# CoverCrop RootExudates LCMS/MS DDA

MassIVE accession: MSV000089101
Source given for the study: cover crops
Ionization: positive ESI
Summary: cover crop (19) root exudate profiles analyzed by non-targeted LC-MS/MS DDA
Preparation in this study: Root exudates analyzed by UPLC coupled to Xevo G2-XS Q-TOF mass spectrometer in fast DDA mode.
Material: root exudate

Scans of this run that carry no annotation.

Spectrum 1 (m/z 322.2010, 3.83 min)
<peaks>
96.0759:6
96.0852:21
120.0827:5
124.1132:54
125.1226:11
125.1303:7
136.1186:8
137.0976:6
165.0380:6
165.0949:8
177.1002:7
178.1219:6
191.1710:5
194.1609:34
212.0965:6
222.1510:100
223.1504:10
240.0966:6
240.1553:17
240.1648:40
241.1622:6
322.2001:10
</peaks>

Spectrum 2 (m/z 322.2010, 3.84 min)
<peaks>
96.0433:9
96.0517:19
96.0807:19
96.0875:11
110.0725:13
110.0788:15
124.1131:52
125.1151:9
125.1233:10
166.0930:8
186.0983:7
194.1486:12
194.1611:16
195.1579:8
222.1511:100
223.1542:12
229.0910:13
240.1603:46
240.1694:17
278.1613:7
305.1383:6
322.2054:17
</peaks>

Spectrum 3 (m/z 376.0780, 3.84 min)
<peaks>
65.9193:35
114.1003:31
116.1092:28
134.0642:37
134.0960:30
144.0872:37
151.0468:33
161.0990:32
183.1013:26
208.1548:26
218.1539:32
223.0865:47
230.0351:37
259.0717:43
294.1369:31
319.1401:43
319.1652:63
319.1852:100
329.1859:40
340.2220:70
359.1666:32
359.1956:37
</peaks>

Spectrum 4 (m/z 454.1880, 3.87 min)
<peaks>
128.0707:100
142.0559:40
169.0391:42
170.0416:45
172.1171:67
176.0871:51
231.1110:50
271.0602:76
279.9290:44
297.0182:49
321.0779:60
354.1863:94
355.1563:56
356.1732:86
365.1614:46
381.1552:90
395.2269:60
408.0039:47
408.0876:46
409.0705:45
437.2215:45
437.2804:46
</peaks>

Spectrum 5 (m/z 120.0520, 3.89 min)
<peaks>
65.0389:12
77.0382:100
77.0428:67
91.0553:81
92.0487:6
93.0628:11
101.0409:10
102.0435:22
103.0546:93
118.0670:5
</peaks>

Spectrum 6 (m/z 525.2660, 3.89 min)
<peaks>
177.0860:30
195.0499:31
214.0724:38
232.1528:46
242.0841:47
254.0763:34
259.1379:100
272.1370:47
332.1611:66
340.2648:70
376.2330:48
377.0914:41
396.9754:41
407.1023:36
423.2141:52
438.2292:42
482.2059:57
490.2094:31
494.2437:33
497.1685:37
508.1758:43
508.3376:52
</peaks>

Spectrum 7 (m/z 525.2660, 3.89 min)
<peaks>
136.0787:58
136.0920:100
139.0436:70
212.1055:89
263.1118:41
278.1551:41
302.0905:58
309.0569:41
309.0988:67
335.1062:42
350.1392:78
392.1627:45
417.1320:50
423.1821:77
435.1717:42
439.1670:45
443.2699:45
475.2435:52
478.2244:66
507.2671:91
508.1678:58
508.2857:47
</peaks>

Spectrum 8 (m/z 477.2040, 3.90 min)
<peaks>
157.1049:49
161.0961:60
193.0426:67
239.1188:100
247.0602:53
263.1011:45
270.0422:97
285.1024:49
286.0760:67
294.0248:56
327.0522:56
330.1686:45
338.1542:76
339.2628:45
353.0660:47
370.1424:41
376.0787:44
376.1674:49
378.2415:50
393.1884:54
406.1223:60
460.2028:64
</peaks>

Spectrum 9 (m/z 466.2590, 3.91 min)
<peaks>
97.0654:40
103.0617:62
114.1012:58
184.0567:31
206.1797:36
216.1340:36
219.0600:43
220.1426:49
269.0416:52
303.1614:37
318.0740:45
331.0617:49
341.2589:66
345.1902:38
350.4126:35
354.1718:34
367.1595:34
379.1998:44
386.2286:51
391.1453:34
423.9071:65
466.2581:100
</peaks>

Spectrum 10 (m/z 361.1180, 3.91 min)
<peaks>
96.0931:43
116.1033:42
130.0748:51
131.0925:40
163.0743:47
165.0537:42
174.1505:43
186.1285:75
201.1172:45
210.1240:40
213.1096:45
242.1312:100
260.0345:43
262.1121:52
277.0975:42
279.1376:65
280.1513:68
285.2000:99
298.1124:62
317.1280:77
343.2041:51
344.1464:57
</peaks>

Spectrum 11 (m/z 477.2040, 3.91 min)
<peaks>
88.0519:25
158.0654:47
192.1582:24
192.1665:29
207.0586:47
229.1257:26
251.1452:38
254.2199:29
257.1223:38
275.1320:26
301.1866:25
331.1161:38
343.2451:47
378.2406:38
390.0370:29
406.1090:46
415.1513:33
443.1670:30
450.2019:47
459.1910:26
459.3040:100
461.2191:37
</peaks>

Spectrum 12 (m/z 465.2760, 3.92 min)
<peaks>
76.0553:28
174.0469:18
176.0361:20
224.1225:16
231.0649:37
236.1290:19
240.0355:18
279.0276:15
307.1346:21
336.0448:16
339.1090:41
347.2478:31
358.2157:18
390.1955:21
404.9214:21
406.2695:30
411.8193:20
413.0238:29
421.1964:16
422.1833:18
437.1213:16
465.2709:100
</peaks>

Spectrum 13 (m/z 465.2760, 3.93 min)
<peaks>
103.0791:65
168.1414:59
171.0677:54
202.1308:56
221.0937:76
261.0536:94
274.0879:74
282.1602:72
299.1004:61
312.1408:80
313.1436:68
315.2106:61
331.0757:63
335.1041:93
348.1249:67
387.1992:87
391.2015:100
403.1261:59
408.1962:98
419.2620:54
448.0696:65
465.2709:80
</peaks>

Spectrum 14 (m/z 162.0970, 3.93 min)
<peaks>
91.0508:10
91.0582:4
93.0434:4
103.0597:7
105.0772:6
106.0770:4
107.0749:5
115.0540:4
116.0649:5
117.0650:5
120.0839:5
128.0610:7
130.0604:10
131.0747:42
132.0691:4
132.0792:8
132.0854:7
135.0521:5
144.0840:5
146.0969:100
147.0962:6
147.1071:44
</peaks>

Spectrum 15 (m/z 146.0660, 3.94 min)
<peaks>
79.0535:4
79.0615:8
90.0472:8
91.0539:10
91.0607:10
92.0551:4
105.0560:3
105.0665:3
115.0549:6
117.0623:19
118.0691:12
119.0855:8
120.0845:4
128.0537:7
128.0628:4
129.0686:10
130.0665:56
131.0488:5
131.0727:100
132.0599:7
144.0837:7
146.0673:6
</peaks>

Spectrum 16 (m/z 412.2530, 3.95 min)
<peaks>
98.1022:18
100.1145:10
112.1108:11
112.1225:13
114.0908:21
126.1328:11
154.0524:10
172.1361:11
182.1174:12
192.1706:11
195.1577:13
199.1457:20
200.1364:27
212.2205:21
213.1597:100
214.1557:13
220.1370:11
245.1155:10
267.0378:14
280.1707:11
299.2404:17
307.1416:11
</peaks>

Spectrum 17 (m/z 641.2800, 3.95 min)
<peaks>
131.0378:38
152.1023:45
239.1816:43
264.1820:71
264.2319:39
271.2151:42
281.1464:55
312.1635:41
313.0367:43
317.0702:38
369.2809:41
479.1212:90
479.1412:61
484.3548:57
488.2535:59
493.1078:41
543.0877:90
574.7111:38
596.4238:100
605.9922:45
624.2507:72
629.2031:38
</peaks>

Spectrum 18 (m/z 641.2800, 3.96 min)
<peaks>
106.0397:45
145.1067:78
192.1577:42
261.1292:46
317.0594:67
317.0699:43
329.1184:43
363.1290:48
368.1775:45
466.2032:46
474.2785:100
479.1019:69
485.2773:52
491.1693:63
496.1072:57
498.0304:54
501.7385:48
513.7878:40
540.0034:60
560.9609:46
589.6854:62
601.2327:86
</peaks>

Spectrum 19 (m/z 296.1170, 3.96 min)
<peaks>
105.0355:7
133.1031:6
144.1010:22
145.1029:7
148.0754:10
148.0837:9
152.0735:8
162.0924:6
163.0941:7
172.1066:5
186.1330:7
187.1341:6
190.1231:100
190.1360:19
191.1342:10
194.0656:6
196.1409:13
214.1452:9
236.1633:7
240.1703:10
250.1298:7
279.1638:5
</peaks>

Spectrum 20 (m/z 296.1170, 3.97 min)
<peaks>
95.0879:11
117.0785:13
121.1008:13
135.0875:15
135.1103:11
144.1044:33
148.0778:40
149.0964:12
154.0910:10
162.1004:10
172.1092:24
172.1278:10
179.0748:12
179.1303:20
190.1173:46
190.1268:100
191.0690:10
191.1244:10
212.0131:20
218.1165:12
237.1754:12
260.1710:10
</peaks>

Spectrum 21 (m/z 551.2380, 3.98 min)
<peaks>
161.0757:16
171.0881:10
177.0515:9
231.0694:12
240.9974:9
243.1344:21
243.1514:100
245.0632:13
249.0674:8
273.0990:9
279.0790:9
291.0949:8
310.0610:10
368.2126:11
405.1964:57
405.2133:37
406.2301:10
444.1622:9
479.0793:8
491.2560:10
522.3104:27
551.2457:100
</peaks>

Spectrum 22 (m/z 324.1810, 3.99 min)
<peaks>
94.0695:32
99.0512:42
121.1010:100
123.0868:37
124.0898:41
134.1031:45
165.0887:31
179.1205:36
182.1164:67
182.1626:43
205.0793:31
206.1254:61
223.1459:43
224.1273:51
242.1343:40
242.1516:42
279.1483:30
280.1629:40
288.0801:49
306.1830:31
306.2038:76
307.1689:46
</peaks>

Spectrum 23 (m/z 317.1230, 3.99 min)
<peaks>
74.0655:36
109.0179:31
112.1064:30
122.0973:39
126.0960:25
156.1411:39
158.0980:42
172.0807:54
184.1199:26
207.1105:27
211.0232:36
216.0536:31
229.1228:29
231.0806:96
236.0924:27
236.1279:27
236.1371:53
243.1076:37
257.1401:35
277.1074:100
289.1245:33
302.0433:67
</peaks>

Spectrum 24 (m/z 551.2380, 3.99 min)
<peaks>
175.1109:11
180.0696:10
206.1223:14
243.1480:100
243.1691:16
244.1507:17
254.1030:10
267.2403:12
297.0807:14
313.0865:15
320.9465:12
342.1484:9
345.1669:10
361.2003:14
386.1797:23
405.2019:40
406.1958:15
406.2153:28
453.1756:13
492.9799:12
505.2653:10
524.3241:10
</peaks>

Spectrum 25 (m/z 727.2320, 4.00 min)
<peaks>
229.1647:26
394.9754:17
404.0619:17
414.1698:16
431.0259:44
450.6753:16
464.2379:35
525.2676:17
585.6868:20
596.2455:23
600.2438:20
605.7055:19
606.1489:19
621.3050:32
623.2792:17
642.1548:23
666.2759:16
683.2593:100
684.2552:27
692.2000:19
696.3568:16
710.8043:37
</peaks>

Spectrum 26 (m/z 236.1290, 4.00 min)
<peaks>
83.0869:7
95.0860:6
96.0817:5
105.0658:5
113.0967:6
116.0641:6
120.0595:8
121.0023:7
122.0620:11
124.0753:100
124.0839:21
131.0659:5
135.1021:7
136.0393:9
160.1255:8
162.0509:6
172.1104:9
178.0899:10
178.1154:8
178.1282:21
190.0935:7
218.1515:12
</peaks>

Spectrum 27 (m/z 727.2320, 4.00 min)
<peaks>
109.0665:6
146.1236:8
169.1195:6
260.0866:9
347.1701:10
386.1575:6
411.2247:8
480.2238:6
482.2657:6
490.0578:6
539.7382:7
552.5341:7
562.2625:7
625.5353:14
652.3141:18
656.3085:7
681.2802:6
683.2115:8
683.2451:30
684.3452:7
711.0900:9
727.2375:100
</peaks>

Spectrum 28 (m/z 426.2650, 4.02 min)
<peaks>
114.0973:19
127.0772:24
149.0758:20
171.0022:29
186.1615:32
211.0882:37
227.1620:23
227.1745:100
228.1113:37
234.0786:18
242.1421:30
247.0299:22
271.0753:18
283.1154:19
322.1052:66
341.1689:29
371.1795:30
408.1183:20
409.1583:21
409.1997:26
409.2329:22
409.2576:20
</peaks>

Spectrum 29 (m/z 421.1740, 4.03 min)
<peaks>
116.1059:26
123.0532:32
143.1049:26
184.0755:27
203.0811:33
211.0577:30
214.0922:38
216.1245:44
218.1663:26
220.0634:32
247.1142:30
262.1433:56
269.0502:43
300.1556:32
308.1346:24
363.2738:30
376.2146:37
377.1295:24
377.2004:100
395.2186:42
404.1749:44
404.1989:36
</peaks>

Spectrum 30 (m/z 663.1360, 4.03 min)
<peaks>
128.0894:25
143.0763:24
215.1465:50
262.0726:36
316.0824:24
384.4224:25
395.1695:25
417.2290:30
432.8492:23
448.4324:24
487.2307:23
501.0952:100
544.6925:23
583.1985:26
584.2580:31
591.1666:26
623.1252:55
628.2048:26
634.2800:34
645.2976:28
646.3204:30
647.7065:25
</peaks>

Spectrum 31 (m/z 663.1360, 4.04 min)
<peaks>
200.0655:27
203.1440:60
227.0785:29
263.1275:31
308.1516:31
405.2251:39
428.0395:34
461.2300:36
469.7485:33
485.2582:29
501.1026:57
501.1190:33
536.2147:30
571.2662:40
605.2877:37
618.1903:50
620.8950:100
623.7405:28
625.2362:37
645.2335:54
646.2598:45
646.7446:30
</peaks>

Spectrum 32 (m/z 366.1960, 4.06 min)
<peaks>
125.1027:8
136.0928:6
137.0662:6
160.0834:7
167.0969:6
179.0780:6
187.2164:10
188.1192:7
195.0999:8
206.1225:6
208.1305:7
220.1296:6
257.0486:7
273.0396:15
285.0396:100
308.0676:6
309.1588:10
325.1246:7
325.1711:7
336.2224:18
336.2387:15
366.1945:21
</peaks>

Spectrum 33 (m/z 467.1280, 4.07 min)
<peaks>
127.0382:20
132.0693:21
140.0675:15
143.0403:15
144.0650:15
184.0776:18
207.0674:22
209.1220:26
226.1509:58
242.1501:23
243.0890:23
247.0595:29
253.1576:22
261.0949:90
275.0574:19
314.1203:15
322.1341:21
367.2557:34
371.7011:15
409.1041:22
409.1170:47
450.2146:100
</peaks>

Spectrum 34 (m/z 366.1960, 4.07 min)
<peaks>
112.1128:12
169.0878:7
179.0768:7
223.0625:5
223.1531:9
233.1151:8
237.1064:5
262.1805:9
267.0949:6
273.0400:11
273.0491:7
284.1400:7
284.1489:6
285.0393:100
286.0445:7
288.1495:6
305.0644:6
323.2509:11
325.1431:6
325.1696:10
336.2214:8
349.1640:7
</peaks>

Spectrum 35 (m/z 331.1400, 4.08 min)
<peaks>
83.0927:11
98.0951:10
101.0567:17
114.0949:12
123.0549:11
130.0734:12
139.0096:31
142.0765:12
143.0120:14
150.0189:15
160.1079:10
199.1252:13
199.1347:16
205.1311:87
205.1453:38
206.1371:14
217.0999:40
217.1104:100
218.1075:13
230.1458:12
250.1477:15
313.1560:17
</peaks>

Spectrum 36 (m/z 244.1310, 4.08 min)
<peaks>
69.0715:57
101.0189:49
103.0527:53
109.0601:63
121.0279:42
123.9695:50
130.0926:45
131.0793:45
131.0873:89
143.0894:63
146.1053:41
154.0617:73
154.0697:100
158.9870:53
161.0584:53
161.1155:55
167.0769:52
172.1242:99
183.0969:41
193.0708:52
226.0896:50
226.1767:42
</peaks>

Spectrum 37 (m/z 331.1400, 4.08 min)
<peaks>
83.0863:6
102.0563:5
111.0474:17
114.0974:5
143.1349:7
149.0313:6
150.0194:19
165.1149:7
167.0651:5
176.1055:7
183.1024:6
205.1318:66
206.1348:13
212.0594:6
212.1686:8
217.1050:100
218.1106:14
243.1517:8
251.1196:7
268.1428:6
313.2755:6
331.1372:9
</peaks>

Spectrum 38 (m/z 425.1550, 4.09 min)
<peaks>
112.1138:39
139.0723:45
152.1479:34
154.1297:48
170.1225:37
200.0992:65
213.1614:100
214.1463:45
220.1597:35
224.0697:42
240.1508:84
279.1081:61
301.0067:38
363.1780:43
364.1982:77
385.1324:35
407.1794:42
407.2033:61
407.2144:40
407.2800:37
408.1620:35
408.2993:39
</peaks>

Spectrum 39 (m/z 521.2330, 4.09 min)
<peaks>
120.0851:44
123.0771:39
156.0750:41
182.0716:41
194.1543:52
219.0693:46
226.1570:39
233.1018:51
236.9849:39
275.1190:52
275.1669:58
278.1804:55
281.1642:44
287.0514:46
288.1304:63
291.1349:82
317.0710:39
404.1523:52
449.0374:41
457.2093:94
494.3094:51
504.2356:100
</peaks>

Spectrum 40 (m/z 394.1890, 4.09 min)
<peaks>
120.0814:61
152.0587:30
175.0867:31
182.0884:30
207.0626:33
207.0776:100
215.1061:29
250.1610:31
260.2095:39
265.0652:47
265.0927:30
277.1517:29
279.1390:41
281.1180:28
292.1487:30
312.1796:42
313.1567:62
313.1900:45
358.2065:32
376.2021:68
377.1708:54
377.2014:28
</peaks>

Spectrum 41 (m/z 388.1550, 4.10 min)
<peaks>
83.0157:45
100.1171:90
111.0860:29
134.0274:34
149.0551:32
150.0885:32
152.1207:60
167.1106:36
174.1465:36
174.1525:100
192.1447:39
207.0464:31
249.1257:35
267.1647:33
275.1109:39
286.0250:35
299.1552:45
328.1465:32
330.2142:37
331.2222:43
346.1369:31
370.2085:57
</peaks>

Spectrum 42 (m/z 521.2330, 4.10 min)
<peaks>
72.0839:100
119.0854:57
193.0478:43
193.0559:86
201.1539:66
285.1947:55
309.1335:66
328.1082:98
334.1779:55
334.2153:57
398.0789:52
407.1278:50
441.1518:47
448.0873:52
460.2084:45
462.1841:45
466.3465:47
472.7563:45
475.2236:55
475.2915:59
493.2416:91
504.2878:74
</peaks>

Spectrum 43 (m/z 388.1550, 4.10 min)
<peaks>
98.1067:42
112.1163:47
114.0913:76
142.1300:40
146.0847:42
151.0800:47
154.0797:47
156.1436:42
175.1214:49
192.1126:62
203.1143:100
217.1205:76
253.1341:86
258.0170:43
275.1094:82
284.1930:61
314.1338:43
330.2043:54
342.0775:89
352.2411:42
370.2150:61
370.2831:42
</peaks>

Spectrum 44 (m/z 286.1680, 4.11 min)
<peaks>
79.0538:54
83.0547:51
99.1086:43
107.0878:62
142.0901:100
145.0729:46
146.1026:56
147.1031:51
148.0788:41
153.0177:79
160.0753:83
170.1579:54
183.0630:41
188.0938:50
200.1125:76
201.1564:67
214.0625:43
214.1232:49
240.0318:46
240.1108:54
253.1157:52
253.1780:46
</peaks>

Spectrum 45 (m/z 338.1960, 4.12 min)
<peaks>
65.0421:39
95.0867:23
109.1057:46
112.1143:30
119.0870:23
124.1183:25
133.0999:30
135.0858:52
137.0695:27
137.0916:59
137.0985:55
142.1253:96
150.0943:24
159.1178:22
161.0992:35
179.1054:100
190.1432:25
215.1157:40
236.1329:43
297.1672:60
320.2252:25
338.1928:23
</peaks>

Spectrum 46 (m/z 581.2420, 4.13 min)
<peaks>
142.1241:27
146.1302:68
189.0936:25
196.1014:38
286.0477:26
288.0699:34
298.1840:40
325.1759:30
329.1226:25
355.1926:33
356.1448:27
399.2164:100
401.0952:30
409.3447:27
410.6749:63
467.2693:27
468.1700:38
479.1139:36
481.1156:39
521.1750:36
537.3070:37
563.3293:28
</peaks>

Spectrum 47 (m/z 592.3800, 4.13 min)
<peaks>
149.0625:97
175.0881:39
217.1116:61
218.1255:47
256.1112:64
256.1853:50
288.1422:83
297.1642:58
309.1432:47
345.1747:100
356.1327:45
415.2470:45
446.1349:58
450.1492:44
455.2740:47
489.2635:47
492.3595:44
506.1077:52
511.3204:52
517.2290:53
563.3550:78
575.2215:69
</peaks>

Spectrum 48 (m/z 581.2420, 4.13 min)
<peaks>
101.0641:46
205.0742:54
219.1417:47
243.1697:100
253.1157:46
270.1251:59
283.1224:46
340.0905:49
361.1470:56
362.0951:63
391.6833:54
407.1950:76
480.2050:46
481.1911:78
483.0442:68
520.2732:49
523.1441:44
536.2628:51
538.0764:47
541.1790:53
546.2803:56
551.7609:75
</peaks>

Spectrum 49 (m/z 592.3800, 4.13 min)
<peaks>
70.0685:56
156.1287:61
163.0798:59
278.1509:100
286.0491:48
291.0912:50
349.1910:67
366.0977:52
379.1565:56
394.1570:70
403.1194:56
405.6647:52
407.2193:81
451.2160:87
467.0638:76
496.2923:63
513.2719:91
517.2511:61
521.2743:100
552.0029:54
562.7610:50
574.3232:85
</peaks>

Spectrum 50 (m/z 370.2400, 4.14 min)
<peaks>
80.0580:17
97.0409:29
112.1172:17
144.0863:19
170.1259:18
181.0934:27
214.1505:23
219.1558:18
258.2195:18
261.2355:32
267.1333:16
275.2162:27
276.2227:17
284.1381:16
317.2234:51
334.2589:18
335.2244:46
335.2388:27
344.2123:19
352.2191:24
352.2562:100
353.2454:17
</peaks>

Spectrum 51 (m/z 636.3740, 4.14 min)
<peaks>
193.1038:96
263.0062:60
288.0913:65
289.1292:75
297.1135:65
319.1758:52
320.1874:71
326.0700:50
346.0941:65
367.1356:85
384.0645:65
388.0100:54
392.9602:52
400.1489:52
427.0280:65
507.2498:98
523.9037:81
549.1622:100
550.2451:69
557.3040:60
588.1189:56
619.2986:58
</peaks>

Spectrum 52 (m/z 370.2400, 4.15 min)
<peaks>
81.0746:37
95.0494:28
95.0674:34
115.1043:36
123.0898:60
128.0790:81
135.0842:32
138.0200:35
204.1374:37
215.0568:32
226.1486:27
259.1086:35
263.2062:34
269.0740:29
275.2143:38
281.0952:43
293.2187:38
299.2056:28
317.2216:80
335.2389:38
336.2457:44
352.2578:100
</peaks>

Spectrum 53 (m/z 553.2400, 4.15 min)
<peaks>
170.0909:39
183.1423:30
234.1398:22
244.1539:28
293.1381:55
294.1177:23
294.1453:24
320.1419:24
329.1302:33
335.2101:22
373.1871:27
373.2039:48
391.1997:52
391.2191:100
392.2263:34
431.2800:37
451.1942:23
463.1219:22
497.2356:24
531.2692:27
535.3962:30
536.1674:25
</peaks>

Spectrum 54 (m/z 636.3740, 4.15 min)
<peaks>
152.0570:52
168.0662:62
187.1459:57
239.0355:52
248.0928:62
251.1423:53
327.1846:84
328.0967:69
345.1333:78
476.1842:64
492.3843:95
497.2297:57
517.1747:69
543.1282:72
546.6930:60
558.3890:67
569.5978:62
583.7662:59
591.2369:83
617.3424:57
618.3758:100
620.1877:67
</peaks>

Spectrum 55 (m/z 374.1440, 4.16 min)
<peaks>
98.0966:55
114.0947:59
117.0554:80
128.0624:47
141.1535:85
156.0627:85
156.1400:84
167.0769:51
181.1268:50
216.1502:50
218.1225:61
233.0210:50
245.9956:51
255.1303:100
260.0896:58
275.1189:78
276.0996:54
276.1303:80
297.1502:64
315.1909:47
334.1671:55
338.2245:66
</peaks>

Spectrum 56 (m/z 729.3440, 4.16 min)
<peaks>
169.1223:4
185.0815:5
227.0012:4
238.1455:4
289.1942:5
316.1583:6
317.0637:4
373.1350:4
463.1259:3
502.5813:4
540.2225:9
547.2932:6
574.1165:5
579.2895:6
588.1906:5
629.1932:5
666.2885:15
672.3597:5
686.2576:9
689.9671:4
710.2521:4
729.3482:100
</peaks>

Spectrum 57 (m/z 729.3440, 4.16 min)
<peaks>
307.0662:2
312.2450:3
426.1326:3
429.1140:2
458.2343:4
470.5430:3
480.1251:4
481.1287:3
504.5894:3
512.2686:2
536.6791:3
563.1998:7
566.1179:3
567.1319:3
604.2667:3
642.6437:3
666.3042:5
670.5212:8
676.2391:4
684.1995:3
711.1421:2
729.3500:100
</peaks>

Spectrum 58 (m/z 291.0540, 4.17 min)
<peaks>
98.0603:3
119.0912:4
121.0888:11
134.0963:16
143.1093:13
157.0998:4
168.0938:4
174.1281:6
175.1116:3
189.1448:3
191.1315:100
191.1523:11
192.0990:6
192.1388:5
210.1447:9
210.1558:9
218.1497:4
246.1771:7
246.1867:29
274.1757:18
274.1986:5
274.2191:4
</peaks>

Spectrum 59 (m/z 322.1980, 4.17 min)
<peaks>
96.0805:17
124.1134:64
125.1197:17
136.1205:5
137.0953:7
159.0078:7
159.0479:6
163.0856:6
163.1180:6
165.0957:6
167.0859:5
178.0867:5
194.1518:6
206.0738:5
222.1486:100
223.1608:7
240.1574:34
240.1696:18
241.1600:5
304.2011:10
305.1231:5
322.1989:17
</peaks>

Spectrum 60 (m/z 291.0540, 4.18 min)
<peaks>
105.0722:4
108.0845:4
121.0894:17
122.1007:6
132.0856:4
146.0944:5
151.1010:4
162.0532:4
163.1283:5
170.0866:5
174.1367:5
176.1160:7
191.1320:100
192.1375:7
199.1931:7
210.1460:13
210.1552:8
246.1816:14
246.1931:14
247.1140:4
248.2093:4
274.1748:8
</peaks>

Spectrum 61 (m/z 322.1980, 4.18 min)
<peaks>
83.0808:8
83.0920:8
96.0796:10
115.0112:8
115.0181:10
124.1116:53
125.1195:43
135.0798:8
159.0197:6
164.1047:14
179.0448:6
193.0929:7
194.1516:9
204.1367:10
219.1710:9
222.1477:100
222.1609:30
223.1480:11
236.1334:7
240.1606:40
304.1882:6
305.1344:11
</peaks>

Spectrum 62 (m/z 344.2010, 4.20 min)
<peaks>
93.0700:32
108.0466:30
131.0483:25
142.1274:38
153.0948:27
160.1024:26
167.1167:29
174.1466:40
215.0670:50
217.1062:30
227.1287:46
231.1288:26
241.7872:47
251.1024:33
262.1087:37
262.1484:35
262.1601:34
263.1339:32
272.0997:41
284.1634:36
303.1186:89
303.1330:100
</peaks>

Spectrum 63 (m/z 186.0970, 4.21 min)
<peaks>
97.0579:3
100.9572:3
105.0748:10
108.0933:2
115.0559:5
116.0541:3
129.0629:6
129.0708:4
129.1429:6
130.0643:5
131.0840:4
143.0650:3
143.0939:5
145.0627:3
145.0921:4
159.0769:3
170.0892:3
170.0967:11
171.1047:100
172.0569:5
172.0944:4
172.1068:4
</peaks>
